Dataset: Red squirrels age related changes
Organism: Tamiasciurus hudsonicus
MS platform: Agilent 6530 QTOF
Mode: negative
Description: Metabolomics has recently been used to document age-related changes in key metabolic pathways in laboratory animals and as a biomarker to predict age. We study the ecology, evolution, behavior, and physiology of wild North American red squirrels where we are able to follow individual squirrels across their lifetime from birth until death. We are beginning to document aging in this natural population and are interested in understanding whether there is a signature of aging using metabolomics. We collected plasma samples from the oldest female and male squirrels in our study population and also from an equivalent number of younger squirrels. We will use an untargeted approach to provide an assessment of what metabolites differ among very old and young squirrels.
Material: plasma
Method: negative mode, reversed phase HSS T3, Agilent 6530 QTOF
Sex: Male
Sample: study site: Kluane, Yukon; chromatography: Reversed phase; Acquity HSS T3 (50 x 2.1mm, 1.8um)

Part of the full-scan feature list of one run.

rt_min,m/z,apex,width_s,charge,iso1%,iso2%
0.72,400.828,3.0e3,3,-,-,-
0.72,398.832,2.8e3,3,-,-,-
0.72,982.991,2.8e3,9,-,-,-
0.72,306.057,2.2e3,7,-,-,-
0.72,288.118,2.1e3,3,-,-,-
0.72,146.967,2.1e3,3,-,-,-
0.72,458.787,1.9e3,3,-,-,-
0.72,474.895,1.5e3,4,-,-,-
0.73,201.801,5.2e3,5,-,-,-
0.73,175.029,4.6e3,4,-,-,-
0.73,402.116,4.5e3,5,-,-,-
0.73,231.997,1.6e3,3,-,-,-
0.74,328.919,8.8e3,4,-,-,-
0.74,381.006,8.4e3,3,-,-,-
0.74,330.915,5.5e3,4,-,-,-
0.74,306.940,4.0e3,3,-,-,-
0.74,193.815,2.7e3,6,-,-,-
0.74,130.998,2.5e3,11,-,-,-
0.74,460.944,2.5e3,3,-,-,-
0.74,176.992,2.0e3,9,-,-,-
0.74,198.807,1.5e3,7,-,-,-
0.75,111.009,9.0e3,3,-,-,-
0.75,272.957,6.8e3,4,-,-,-
0.75,448.993,6.5e3,3,-,-,-
0.75,308.933,4.2e3,3,-,-,-
0.75,388.875,3.6e3,3,-,-,-
0.75,386.878,3.5e3,3,-,-,-
0.75,524.982,2.7e3,3,-,-,-
0.75,546.961,2.1e3,3,-,-,-
0.75,506.950,2.0e3,3,-,-,-
0.75,279.908,1.9e3,3,-,-,-
0.75,412.893,1.7e3,4,-,-,-
0.75,347.028,1.7e3,4,-,-,-
0.75,522.932,1.5e3,3,-,-,-
0.75,332.950,8.2e3,4,-,-,-
0.75,212.873,3.0e3,2,-,-,-
0.75,209.028,3.0e3,5,-,-,-
0.76,161.044,3.5e3,9,-,-,-
0.76,354.932,3.0e3,4,-,-,-
0.76,213.002,2.5e3,5,-,-,-
